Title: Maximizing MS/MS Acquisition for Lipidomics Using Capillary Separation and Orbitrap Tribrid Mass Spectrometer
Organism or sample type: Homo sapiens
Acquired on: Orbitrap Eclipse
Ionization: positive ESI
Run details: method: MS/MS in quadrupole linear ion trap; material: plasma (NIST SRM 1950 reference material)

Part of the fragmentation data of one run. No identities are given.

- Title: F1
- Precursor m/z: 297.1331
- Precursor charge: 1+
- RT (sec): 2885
mz: 54.9280, int: 33; mz: 56.9460, int: 20; mz: 68.9800, int: 17; mz: 71.0730, int: 10; mz: 73.0291, int: 28; mz: 74.9901, int: 9;
mz: 81.0260, int: 19; mz: 83.0240, int: 13; mz: 91.0970, int: 24; mz: 93.0320, int: 9; mz: 97.0531, int: 11; mz: 224.9590, int: 24;
mz: 225.2811, int: 13; mz: 226.0080, int: 20; mz: 227.0070, int: 100; mz: 228.9700, int: 17; mz: 281.1030, int: 7; mz: 283.0400, int: 21

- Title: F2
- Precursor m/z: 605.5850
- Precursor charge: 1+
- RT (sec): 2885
mz: 66.9910, int: 41; mz: 97.0221, int: 62; mz: 111.0721, int: 50; mz: 123.0780, int: 32; mz: 149.0800, int: 44; mz: 266.2840, int: 43;
mz: 284.0280, int: 26; mz: 296.2620, int: 37; mz: 299.2261, int: 99; mz: 300.1440, int: 68; mz: 334.8170, int: 27; mz: 346.3910, int: 74;
mz: 347.3520, int: 98; mz: 353.1830, int: 33; mz: 392.3380, int: 33; mz: 478.8491, int: 47; mz: 522.9590, int: 51; mz: 571.6390, int: 100

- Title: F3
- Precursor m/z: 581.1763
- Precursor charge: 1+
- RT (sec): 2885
mz: 197.0640, int: 46; mz: 197.8911, int: 30; mz: 353.8941, int: 41; mz: 381.8600, int: 100; mz: 396.7480, int: 24; mz: 411.3570, int: 24;
mz: 412.0741, int: 26; mz: 412.4080, int: 61; mz: 423.2710, int: 16; mz: 423.7720, int: 85; mz: 424.1440, int: 35; mz: 465.8140, int: 95;
mz: 466.2530, int: 18; mz: 480.8800, int: 29; mz: 488.1760, int: 35; mz: 507.9691, int: 79; mz: 540.1460, int: 31; mz: 549.9570, int: 54

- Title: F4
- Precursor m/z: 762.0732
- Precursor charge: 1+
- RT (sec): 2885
mz: 88.1221, int: 18; mz: 102.0880, int: 100; mz: 183.9290, int: 65; mz: 184.8821, int: 9; mz: 227.0571, int: 8; mz: 285.1601, int: 12;
mz: 299.1580, int: 7; mz: 383.8221, int: 6; mz: 415.7510, int: 6; mz: 460.8621, int: 9; mz: 483.1360, int: 6; mz: 500.7300, int: 6;
mz: 556.9510, int: 9; mz: 618.9850, int: 11; mz: 619.3130, int: 8; mz: 620.8071, int: 14; mz: 621.2841, int: 8; mz: 695.7960, int: 7

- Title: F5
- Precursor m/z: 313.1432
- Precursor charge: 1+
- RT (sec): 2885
mz: 54.8921, int: 50; mz: 57.0221, int: 56; mz: 68.9750, int: 18; mz: 71.0561, int: 31; mz: 81.0641, int: 48; mz: 90.9861, int: 73;
mz: 91.9941, int: 40; mz: 93.0070, int: 18; mz: 96.9790, int: 16; mz: 111.0400, int: 15; mz: 139.1270, int: 100; mz: 148.9951, int: 58;
mz: 150.9871, int: 19; mz: 159.0930, int: 16; mz: 185.1320, int: 31; mz: 203.1630, int: 97; mz: 225.0730, int: 25; mz: 226.0900, int: 48

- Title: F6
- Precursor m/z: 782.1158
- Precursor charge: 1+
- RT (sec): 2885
mz: 86.0620, int: 4; mz: 146.8880, int: 2; mz: 184.0771, int: 100; mz: 426.2540, int: 1; mz: 427.0140, int: 2; mz: 468.7421, int: 6;
mz: 483.9150, int: 1; mz: 510.7850, int: 5; mz: 511.1501, int: 3; mz: 525.8730, int: 6; mz: 552.9520, int: 10; mz: 553.3260, int: 6;
mz: 557.7281, int: 2; mz: 577.4520, int: 1; mz: 585.0580, int: 7; mz: 588.9111, int: 2; mz: 599.2950, int: 2; mz: 675.5950, int: 1

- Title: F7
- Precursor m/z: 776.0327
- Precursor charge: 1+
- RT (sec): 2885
mz: 102.0970, int: 26; mz: 427.7340, int: 52; mz: 441.9171, int: 14; mz: 443.0341, int: 20; mz: 468.8000, int: 20; mz: 469.9760, int: 28;
mz: 484.9580, int: 22; mz: 497.0621, int: 17; mz: 511.8250, int: 100; mz: 514.7730, int: 20; mz: 515.6971, int: 22; mz: 528.0120, int: 13;
mz: 543.9450, int: 31; mz: 565.9250, int: 15; mz: 580.1300, int: 14; mz: 592.7850, int: 13; mz: 606.9471, int: 38; mz: 717.1180, int: 45

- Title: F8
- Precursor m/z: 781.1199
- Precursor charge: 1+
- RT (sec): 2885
mz: 88.0980, int: 100; mz: 102.0871, int: 10; mz: 146.9410, int: 7; mz: 184.1061, int: 30; mz: 383.2870, int: 7; mz: 425.8080, int: 11;
mz: 440.9710, int: 7; mz: 467.7701, int: 17; mz: 468.2000, int: 6; mz: 509.9490, int: 16; mz: 524.9871, int: 16; mz: 551.0130, int: 11;
mz: 551.9490, int: 50; mz: 556.9811, int: 8; mz: 583.8251, int: 29; mz: 584.1710, int: 12; mz: 598.3210, int: 21; mz: 722.4230, int: 14

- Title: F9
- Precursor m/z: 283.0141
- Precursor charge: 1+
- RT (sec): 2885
mz: 54.9411, int: 10; mz: 56.9760, int: 2; mz: 69.0501, int: 1; mz: 83.0630, int: 1; mz: 88.0471, int: 36; mz: 142.0871, int: 100;
mz: 211.0851, int: 1

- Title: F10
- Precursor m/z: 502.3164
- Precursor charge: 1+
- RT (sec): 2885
mz: 71.0121, int: 3; mz: 74.0581, int: 7; mz: 85.9950, int: 1; mz: 88.1001, int: 100; mz: 89.1080, int: 3; mz: 119.0490, int: 6;
mz: 159.1790, int: 1; mz: 165.0810, int: 1; mz: 215.1220, int: 2; mz: 235.2041, int: 2; mz: 285.0520, int: 1; mz: 291.2640, int: 1;
mz: 308.3010, int: 5; mz: 343.0790, int: 1; mz: 348.3700, int: 1; mz: 353.1340, int: 1; mz: 414.1930, int: 2; mz: 430.1541, int: 1

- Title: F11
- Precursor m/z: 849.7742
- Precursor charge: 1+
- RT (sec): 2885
mz: 71.0930, int: 7; mz: 83.0810, int: 9; mz: 121.0801, int: 10; mz: 184.1191, int: 14; mz: 313.0661, int: 8; mz: 522.0190, int: 13;
mz: 549.2960, int: 12; mz: 549.6660, int: 15; mz: 550.4790, int: 33; mz: 550.8801, int: 23; mz: 551.6710, int: 16; mz: 552.5420, int: 20;
mz: 575.4690, int: 34; mz: 576.6061, int: 100; mz: 577.0601, int: 9; mz: 577.5380, int: 26; mz: 578.4460, int: 37; mz: 604.5411, int: 9

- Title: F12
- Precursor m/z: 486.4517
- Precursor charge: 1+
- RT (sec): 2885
mz: 58.9370, int: 47; mz: 59.9900, int: 100; mz: 88.0910, int: 64; mz: 100.1370, int: 5; mz: 145.1641, int: 7; mz: 284.1121, int: 10;
mz: 299.1471, int: 6; mz: 328.1020, int: 6; mz: 355.2050, int: 6; mz: 359.9061, int: 8; mz: 373.7910, int: 7; mz: 374.9150, int: 6;
mz: 390.1541, int: 6; mz: 402.4771, int: 7; mz: 403.1790, int: 9; mz: 414.2111, int: 6; mz: 458.1031, int: 7; mz: 468.0920, int: 8

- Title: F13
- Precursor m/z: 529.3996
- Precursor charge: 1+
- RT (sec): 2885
mz: 60.0230, int: 2; mz: 85.0530, int: 2; mz: 88.0930, int: 4; mz: 88.8780, int: 2; mz: 102.1421, int: 100; mz: 104.0570, int: 44;
mz: 144.9121, int: 3; mz: 149.0050, int: 1; mz: 181.0600, int: 1; mz: 184.0260, int: 59; mz: 201.1540, int: 2; mz: 202.1640, int: 1;
mz: 258.1590, int: 1; mz: 283.2450, int: 1; mz: 324.1270, int: 2; mz: 411.0791, int: 5; mz: 511.4160, int: 11; mz: 529.4070, int: 54

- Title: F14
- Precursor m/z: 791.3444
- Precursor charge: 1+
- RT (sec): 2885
mz: 88.1140, int: 7; mz: 102.1210, int: 47; mz: 120.9840, int: 7; mz: 125.0161, int: 8; mz: 184.0240, int: 100; mz: 184.9760, int: 4;
mz: 314.2390, int: 41; mz: 314.6810, int: 8; mz: 315.8500, int: 5; mz: 464.7521, int: 7; mz: 522.1680, int: 5; mz: 522.7200, int: 5;
mz: 526.4080, int: 8; mz: 546.2980, int: 7; mz: 549.0650, int: 6; mz: 549.3820, int: 7; mz: 651.4871, int: 18; mz: 775.3600, int: 18

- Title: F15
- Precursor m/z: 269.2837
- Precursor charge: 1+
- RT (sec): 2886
mz: 54.9400, int: 40; mz: 56.9390, int: 19; mz: 69.0120, int: 10; mz: 70.9900, int: 6; mz: 81.0850, int: 8; mz: 82.9770, int: 10;
mz: 85.1070, int: 5; mz: 95.0630, int: 4; mz: 97.0891, int: 10; mz: 99.0161, int: 100; mz: 106.9510, int: 3; mz: 111.1351, int: 4;
mz: 123.0400, int: 4; mz: 125.0190, int: 5; mz: 135.1561, int: 3; mz: 185.0890, int: 4; mz: 194.9570, int: 3; mz: 213.1630, int: 4

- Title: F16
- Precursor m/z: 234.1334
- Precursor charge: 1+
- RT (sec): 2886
mz: 57.0010, int: 94; mz: 81.0230, int: 2; mz: 95.0660, int: 5; mz: 100.9581, int: 4; mz: 109.0441, int: 5; mz: 118.1200, int: 2;
mz: 123.0370, int: 7; mz: 134.9551, int: 3; mz: 147.0940, int: 3; mz: 151.0271, int: 3; mz: 161.0790, int: 3; mz: 163.0490, int: 3;
mz: 175.0430, int: 3; mz: 179.1100, int: 100; mz: 189.1640, int: 4; mz: 207.1040, int: 3; mz: 217.1210, int: 6; mz: 218.1890, int: 3

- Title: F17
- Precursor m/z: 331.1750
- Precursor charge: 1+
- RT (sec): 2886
mz: 57.0240, int: 15; mz: 71.0700, int: 7; mz: 81.0990, int: 10; mz: 91.0610, int: 10; mz: 92.0260, int: 8; mz: 95.1240, int: 6;
mz: 97.0450, int: 7; mz: 98.9980, int: 100; mz: 108.0730, int: 8; mz: 149.1470, int: 5; mz: 176.9920, int: 8; mz: 224.0660, int: 6;
mz: 228.9400, int: 22; mz: 242.0080, int: 6; mz: 245.0830, int: 5; mz: 271.0360, int: 21; mz: 313.2470, int: 9; mz: 331.1740, int: 36

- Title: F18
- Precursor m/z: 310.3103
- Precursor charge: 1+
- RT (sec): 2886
mz: 56.9200, int: 29; mz: 58.9101, int: 39; mz: 59.9420, int: 8; mz: 71.0750, int: 6; mz: 81.0821, int: 5; mz: 83.0171, int: 9;
mz: 85.1070, int: 5; mz: 87.9700, int: 5; mz: 97.0410, int: 20; mz: 100.0250, int: 5; mz: 101.1340, int: 100; mz: 102.0620, int: 5;
mz: 110.9451, int: 6; mz: 123.0441, int: 5; mz: 233.1090, int: 5; mz: 264.9750, int: 15; mz: 275.1291, int: 11; mz: 293.3030, int: 20

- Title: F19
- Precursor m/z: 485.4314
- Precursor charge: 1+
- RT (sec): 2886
mz: 58.9751, int: 75; mz: 84.1091, int: 8; mz: 88.1090, int: 7; mz: 89.0580, int: 7; mz: 102.0711, int: 100; mz: 103.0781, int: 7;
mz: 174.8340, int: 7; mz: 247.2440, int: 6; mz: 284.1000, int: 11; mz: 356.9420, int: 5; mz: 357.9300, int: 10; mz: 358.7540, int: 6;
mz: 374.0350, int: 12; mz: 376.0221, int: 6; mz: 385.2790, int: 11; mz: 412.6600, int: 6; mz: 427.1660, int: 5; mz: 443.8080, int: 6

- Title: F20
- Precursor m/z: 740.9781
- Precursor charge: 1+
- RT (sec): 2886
mz: 94.9820, int: 17; mz: 183.9550, int: 100; mz: 334.8650, int: 12; mz: 354.8930, int: 12; mz: 369.3550, int: 17; mz: 409.6890, int: 47;
mz: 425.0481, int: 12; mz: 426.7050, int: 11; mz: 438.7511, int: 24; mz: 451.6901, int: 11; mz: 507.9970, int: 15; mz: 508.7910, int: 34;
mz: 523.1540, int: 14; mz: 535.9470, int: 79; mz: 575.7970, int: 23; mz: 617.7690, int: 41; mz: 629.4790, int: 22; mz: 723.1530, int: 21

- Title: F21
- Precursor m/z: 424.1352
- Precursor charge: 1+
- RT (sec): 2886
mz: 56.9780, int: 12; mz: 88.0651, int: 7; mz: 88.9820, int: 6; mz: 99.0110, int: 100; mz: 102.1130, int: 14; mz: 117.0181, int: 5;
mz: 133.0611, int: 9; mz: 157.1651, int: 9; mz: 164.1030, int: 5; mz: 209.9401, int: 4; mz: 239.2430, int: 8; mz: 346.1340, int: 5;
mz: 352.0790, int: 11; mz: 353.1650, int: 6; mz: 353.6570, int: 53; mz: 354.1120, int: 18; mz: 380.9701, int: 5; mz: 382.0321, int: 12

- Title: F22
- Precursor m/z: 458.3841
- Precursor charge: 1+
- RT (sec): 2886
mz: 71.0040, int: 13; mz: 74.1010, int: 12; mz: 88.1060, int: 100; mz: 89.1011, int: 8; mz: 102.1110, int: 25; mz: 127.1480, int: 41;
mz: 181.0211, int: 19; mz: 184.9250, int: 7; mz: 199.2050, int: 14; mz: 203.0710, int: 25; mz: 217.1150, int: 8; mz: 302.1210, int: 7;
mz: 308.2071, int: 43; mz: 340.4061, int: 7; mz: 357.8771, int: 7; mz: 358.8230, int: 8; mz: 368.3320, int: 7; mz: 384.1030, int: 12

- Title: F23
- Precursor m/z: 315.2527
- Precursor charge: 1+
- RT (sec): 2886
mz: 54.9701, int: 91; mz: 57.0020, int: 89; mz: 71.0161, int: 70; mz: 81.0140, int: 91; mz: 82.0070, int: 61; mz: 87.9951, int: 42;
mz: 102.0440, int: 100; mz: 121.0530, int: 70; mz: 123.1240, int: 47; mz: 140.0310, int: 39; mz: 149.9740, int: 47; mz: 158.9930, int: 43;
mz: 202.8570, int: 38; mz: 204.0710, int: 75; mz: 215.9700, int: 72; mz: 226.9940, int: 41; mz: 257.1470, int: 43; mz: 259.9961, int: 87

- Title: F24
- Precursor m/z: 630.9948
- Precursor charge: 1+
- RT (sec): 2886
mz: 380.8940, int: 30; mz: 382.7771, int: 17; mz: 397.1190, int: 30; mz: 398.7260, int: 61; mz: 399.1190, int: 33; mz: 413.6910, int: 56;
mz: 438.0890, int: 23; mz: 438.7340, int: 34; mz: 440.8560, int: 100; mz: 455.6790, int: 24; mz: 465.0760, int: 24; mz: 465.9460, int: 19;
mz: 482.9431, int: 38; mz: 498.0351, int: 21; mz: 506.7720, int: 17; mz: 507.1700, int: 43; mz: 521.8290, int: 32; mz: 549.0370, int: 41

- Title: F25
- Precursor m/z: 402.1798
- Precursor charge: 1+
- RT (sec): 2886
mz: 56.9610, int: 61; mz: 71.0490, int: 100; mz: 100.0061, int: 25; mz: 102.1120, int: 29; mz: 110.9660, int: 25; mz: 149.0281, int: 61;
mz: 225.8431, int: 61; mz: 226.7560, int: 29; mz: 227.0970, int: 39; mz: 228.0180, int: 76; mz: 240.2280, int: 59; mz: 241.0680, int: 29;
mz: 241.9710, int: 28; mz: 297.2240, int: 43; mz: 298.1190, int: 43; mz: 299.9680, int: 29; mz: 301.8461, int: 31; mz: 362.9720, int: 28

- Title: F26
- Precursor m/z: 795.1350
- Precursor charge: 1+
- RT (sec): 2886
mz: 103.0890, int: 26; mz: 104.1310, int: 10; mz: 184.1061, int: 59; mz: 401.1160, int: 9; mz: 425.5220, int: 14; mz: 428.2140, int: 11;
mz: 467.8430, int: 13; mz: 496.6770, int: 11; mz: 510.3110, int: 14; mz: 523.8970, int: 10; mz: 524.7000, int: 25; mz: 551.4960, int: 8;
mz: 552.0340, int: 100; mz: 556.9500, int: 18; mz: 583.9351, int: 26; mz: 584.2631, int: 12; mz: 587.9970, int: 9; mz: 628.8990, int: 8

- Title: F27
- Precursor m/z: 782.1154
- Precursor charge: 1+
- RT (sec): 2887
mz: 86.0460, int: 4; mz: 89.0460, int: 14; mz: 184.0701, int: 100; mz: 185.0450, int: 19; mz: 385.7610, int: 2; mz: 441.8921, int: 3;
mz: 483.9061, int: 3; mz: 485.1830, int: 3; mz: 512.0210, int: 5; mz: 526.7800, int: 13; mz: 527.1691, int: 4; mz: 527.7491, int: 3;
mz: 552.8541, int: 4; mz: 553.9500, int: 20; mz: 554.3950, int: 4; mz: 558.8801, int: 3; mz: 586.0360, int: 16; mz: 600.5101, int: 5

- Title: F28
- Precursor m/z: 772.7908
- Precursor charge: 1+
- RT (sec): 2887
mz: 83.1050, int: 6; mz: 85.0121, int: 7; mz: 86.0560, int: 6; mz: 95.0590, int: 7; mz: 97.1270, int: 14; mz: 111.1461, int: 11;
mz: 125.1600, int: 5; mz: 184.0090, int: 100; mz: 225.0440, int: 5; mz: 313.3051, int: 4; mz: 423.7780, int: 4; mz: 465.9011, int: 4;
mz: 507.8450, int: 12; mz: 539.0950, int: 5; mz: 539.7761, int: 4; mz: 588.9230, int: 4; mz: 603.0240, int: 4; mz: 713.0360, int: 4

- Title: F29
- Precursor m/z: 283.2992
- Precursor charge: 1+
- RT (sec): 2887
mz: 54.9160, int: 11; mz: 88.0571, int: 36; mz: 142.1030, int: 100

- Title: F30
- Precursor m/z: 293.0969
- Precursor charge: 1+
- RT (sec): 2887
mz: 56.9600, int: 13; mz: 59.0220, int: 13; mz: 71.0870, int: 4; mz: 82.9911, int: 6; mz: 85.0430, int: 5; mz: 95.0820, int: 5;
mz: 101.0620, int: 100; mz: 105.0780, int: 4; mz: 122.9501, int: 75; mz: 135.1510, int: 5; mz: 148.9281, int: 22; mz: 163.1140, int: 5;
mz: 197.0980, int: 10; mz: 205.1060, int: 5; mz: 223.1990, int: 5; mz: 232.9691, int: 5; mz: 237.0651, int: 5; mz: 275.1010, int: 14
